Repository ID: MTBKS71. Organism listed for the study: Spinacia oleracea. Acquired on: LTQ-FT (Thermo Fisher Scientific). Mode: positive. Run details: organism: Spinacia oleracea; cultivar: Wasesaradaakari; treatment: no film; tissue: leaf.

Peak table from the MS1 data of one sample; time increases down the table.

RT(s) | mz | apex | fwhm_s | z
1268 | 786.284 | 2.6e4 | 8 | -
1268 | 965.260 | 2.4e4 | 8 | -
1268 | 511.327 | 2.1e4 | 10 | -
1268 | 589.192 | 1.4e4 | 12 | -
1268 | 1047.673 | 1.3e4 | 10 | -
1268 | 249.206 | 9.5e3 | 24 | -
1268 | 1053.410 | 8.5e3 | 8 | -
1268 | 502.557 | 7.5e3 | 24 | -
1268 | 1303.324 | 7.5e3 | 8 | -
1268 | 1146.407 | 7.4e3 | 16 | -
1270 | 552.824 | 2.1e4 | 28 | -
1270 | 1123.683 | 1.6e4 | 26 | 1
1270 | 812.418 | 9.8e3 | 44 | -
1270 | 1077.583 | 9.2e3 | 8 | 2
1270 | 1139.655 | 7.2e3 | 16 | -
1272 | 884.899 | 2.6e4 | 8 | 2
1272 | 884.649 | 2.3e4 | 8 | 2
1272 | 691.005 | 1.1e4 | 16 | -
1272 | 789.716 | 1.0e4 | 14 | -
1274 | 540.948 | 2.6e4 | 51 | -
1274 | 1201.385 | 1.4e4 | 6 | -
1274 | 671.366 | 7.4e3 | 22 | -
1276 | 519.244 | 8.7e3 | 10 | -
1276 | 279.170 | 7.9e3 | 14 | -
1276 | 266.233 | 7.5e3 | 16 | -
1277 | 889.227 | 1.7e4 | 8 | -
1277 | 635.126 | 9.3e3 | 16 | -
1279 | 552.830 | 2.0e4 | 18 | -
1279 | 610.272 | 1.6e4 | 10 | -
1279 | 751.268 | 9.4e3 | 16 | -
1281 | 958.445 | 2.6e4 | 14 | 2
1281 | 610.142 | 1.8e4 | 10 | -
1281 | 905.337 | 1.6e4 | 14 | 1
1281 | 373.113 | 1.5e4 | 8 | -
1281 | 646.172 | 1.2e4 | 16 | -
1281 | 1106.471 | 1.1e4 | 8 | -
1284 | 443.119 | 2.2e4 | 8 | -
1284 | 803.205 | 1.5e4 | 8 | -
1284 | 394.887 | 1.5e4 | 18 | -
1284 | 308.001 | 1.3e4 | 67 | -
1284 | 460.146 | 1.3e4 | 8 | -
1284 | 266.233 | 8.6e3 | 23 | -
1284 | 935.171 | 8.3e3 | 8 | -
1286 | 471.151 | 2.5e4 | 8 | -
1286 | 493.193 | 1.9e4 | 8 | -
1288 | 1009.285 | 2.9e4 | 8 | -
1288 | 921.355 | 1.4e4 | 38 | -
1288 | 394.869 | 1.2e4 | 21 | -
1288 | 425.242 | 1.1e4 | 19 | -
1288 | 551.854 | 8.4e3 | 19 | -
1288 | 382.030 | 7.4e3 | 41 | -
1290 | 650.238 | 7.9e3 | 10 | -
1290 | 376.033 | 7.2e3 | 21 | -
1292 | 540.613 | 3.0e4 | 46 | -
1294 | 666.262 | 2.5e4 | 11 | -
1294 | 631.225 | 2.3e4 | 8 | -
1294 | 656.220 | 1.3e4 | 10 | -
1296 | 509.094 | 3.0e4 | 8 | -
1296 | 691.017 | 2.4e4 | 15 | -
1296 | 614.240 | 2.4e4 | 21 | -
1296 | 552.820 | 2.0e4 | 19 | -
1296 | 789.731 | 1.9e4 | 21 | -
1296 | 1303.324 | 1.8e4 | 13 | 1
1296 | 502.565 | 1.5e4 | 21 | -
1296 | 921.346 | 1.5e4 | 6 | -
1296 | 1381.991 | 1.5e4 | 17 | -
1296 | 425.248 | 1.4e4 | 19 | -
1296 | 460.685 | 1.3e4 | 21 | -
1296 | 368.550 | 1.0e4 | 27 | -
1298 | 501.161 | 1.4e4 | 8 | -
1298 | 655.199 | 1.3e4 | 13 | 1
1300 | 668.277 | 3.0e4 | 11 | -
1300 | 614.256 | 2.0e4 | 17 | -
1300 | 1110.575 | 1.1e4 | 6 | -
1303 | 803.205 | 2.0e4 | 8 | -
1303 | 552.833 | 1.5e4 | 28 | -
1303 | 1110.854 | 1.1e4 | 12 | -
1303 | 614.226 | 9.1e3 | 21 | -
1303 | 1036.333 | 8.7e3 | 28 | -
1303 | 971.876 | 8.5e3 | 13 | -
1303 | 266.233 | 8.0e3 | 23 | -
1303 | 905.238 | 7.9e3 | 13 | -
1305 | 236.184 | 2.4e4 | 19 | -
1305 | 308.001 | 1.2e4 | 28 | -
1305 | 552.807 | 1.0e4 | 12 | -
1305 | 394.864 | 9.5e3 | 21 | -
1307 | 788.217 | 2.8e4 | 12 | 1
1307 | 798.304 | 1.3e4 | 8 | -
1307 | 1009.286 | 1.1e4 | 10 | -
1309 | 785.252 | 3.1e4 | 10 | -
1309 | 525.183 | 2.8e4 | 8 | -
1309 | 656.220 | 1.3e4 | 8 | -
1309 | 839.337 | 1.3e4 | 6 | -
1309 | 591.172 | 1.0e4 | 8 | -
1311 | 840.258 | 1.6e4 | 12 | -
1313 | 789.766 | 2.5e4 | 15 | -
1313 | 350.117 | 2.5e4 | 37 | -
1313 | 812.420 | 1.1e4 | 23 | -
1315 | 614.268 | 3.1e4 | 23 | -
1315 | 552.842 | 2.5e4 | 12 | -
1315 | 502.585 | 2.0e4 | 17 | -
1315 | 394.892 | 1.8e4 | 13 | -
1315 | 921.389 | 1.8e4 | 19 | -
1315 | 425.266 | 1.7e4 | 21 | -
1315 | 1382.048 | 1.7e4 | 28 | -
1315 | 460.706 | 1.6e4 | 17 | -
1315 | 394.885 | 1.4e4 | 30 | -
1315 | 368.567 | 1.3e4 | 14 | -
1317 | 614.248 | 3.1e4 | 33 | -
1317 | 833.216 | 3.0e4 | 11 | -
1317 | 552.825 | 2.7e4 | 21 | -
1317 | 502.570 | 1.9e4 | 33 | -
1317 | 965.179 | 1.9e4 | 8 | 1
1317 | 837.217 | 8.9e3 | 7 | -
1317 | 1108.114 | 7.9e3 | 27 | -
1319 | 789.742 | 2.9e4 | 19 | -
1319 | 921.360 | 2.2e4 | 17 | -
1319 | 1105.623 | 2.0e4 | 17 | -
1319 | 425.250 | 1.9e4 | 23 | -
1319 | 1382.010 | 1.9e4 | 17 | -
1319 | 394.874 | 1.9e4 | 33 | -
1319 | 460.691 | 1.7e4 | 64 | -
1319 | 872.286 | 1.7e4 | 7 | -
1319 | 693.166 | 1.3e4 | 7 | -
1320 | 552.847 | 2.5e4 | 7 | -
1320 | 1279.462 | 2.5e4 | 9 | 1
1320 | 502.589 | 1.7e4 | 27 | -
1320 | 539.596 | 1.1e4 | 19 | -
1320 | 539.606 | 8.1e3 | 15 | -
1322 | 1145.504 | 1.1e4 | 11 | 2
1322 | 378.030 | 8.4e3 | 31 | -
1322 | 269.803 | 7.8e3 | 23 | -
1324 | 610.273 | 2.7e4 | 9 | 1
1324 | 552.812 | 2.0e4 | 15 | -
1324 | 431.192 | 1.7e4 | 7 | -
1324 | 207.138 | 1.0e4 | 8 | -
1324 | 690.998 | 8.8e3 | 37 | -
1324 | 1029.100 | 8.2e3 | 9 | -
1326 | 1257.512 | 2.8e4 | 8 | -
1326 | 425.093 | 2.6e4 | 13 | -
1326 | 1314.494 | 1.8e4 | 8 | -
1326 | 1134.534 | 1.5e4 | 9 | 2
1326 | 667.247 | 1.3e4 | 6 | -
1328 | 382.030 | 9.8e3 | 37 | -
1330 | 789.728 | 2.1e4 | 27 | -
1330 | 1105.597 | 1.7e4 | 23 | -
1330 | 921.340 | 1.5e4 | 15 | -
1330 | 503.192 | 1.0e4 | 6 | -
1332 | 614.232 | 2.4e4 | 25 | -
1332 | 1123.682 | 2.1e4 | 36 | -
1334 | 541.282 | 1.1e4 | 35 | -
1334 | 995.270 | 1.1e4 | 6 | -
1334 | 1139.656 | 9.8e3 | 20 | 1
1336 | 350.117 | 2.5e4 | 40 | -
1336 | 469.175 | 1.2e4 | 10 | -
1336 | 309.998 | 1.2e4 | 57 | -
1336 | 1287.330 | 1.1e4 | 12 | -
1336 | 610.213 | 1.1e4 | 39 | -
1338 | 443.119 | 1.0e4 | 8 | -
1338 | 551.854 | 7.2e3 | 39 | -
1340 | 469.354 | 1.3e4 | 48 | -
1340 | 552.799 | 9.9e3 | 26 | -
1340 | 266.233 | 9.1e3 | 31 | -
1342 | 427.285 | 3.1e4 | 8 | -
1342 | 614.242 | 2.5e4 | 10 | -
1342 | 1071.394 | 1.8e4 | 12 | -
1342 | 672.252 | 1.5e4 | 8 | -
1342 | 394.865 | 1.4e4 | 24 | -
1342 | 1089.593 | 1.3e4 | 12 | -
1342 | 1051.075 | 1.3e4 | 6 | -
1344 | 614.254 | 2.7e4 | 10 | -
1344 | 394.879 | 1.7e4 | 16 | -
1344 | 502.571 | 1.6e4 | 8 | -
1344 | 308.001 | 1.6e4 | 8 | -
1344 | 1105.637 | 1.4e4 | 16 | -
1344 | 612.210 | 1.1e4 | 44 | -
1346 | 552.820 | 2.1e4 | 12 | -
1346 | 368.553 | 8.6e3 | 24 | -
1348 | 771.272 | 2.6e4 | 10 | 1
1348 | 1317.341 | 1.5e4 | 8 | -
1350 | 817.221 | 2.0e4 | 6 | -
1350 | 479.301 | 2.0e4 | 8 | -
1350 | 497.312 | 2.0e4 | 8 | -
1350 | 966.292 | 1.8e4 | 8 | 1
1350 | 460.676 | 1.5e4 | 12 | -
1350 | 368.542 | 1.4e4 | 6 | -
1350 | 783.236 | 1.1e4 | 8 | -
1350 | 1285.045 | 1.0e4 | 14 | -
1350 | 425.217 | 8.2e3 | 8 | -
1352 | 839.336 | 1.1e4 | 8 | -
1352 | 887.393 | 1.0e4 | 10 | -
1352 | 614.209 | 8.2e3 | 12 | -
1354 | 691.021 | 2.4e4 | 12 | -
1354 | 768.236 | 1.0e4 | 8 | -
1356 | 1124.685 | 1.2e4 | 46 | -
1356 | 812.420 | 1.1e4 | 46 | -
1356 | 491.301 | 1.0e4 | 14 | -
1356 | 891.239 | 9.0e3 | 8 | -
1358 | 540.948 | 2.6e4 | 43 | -
1358 | 502.577 | 1.5e4 | 6 | -
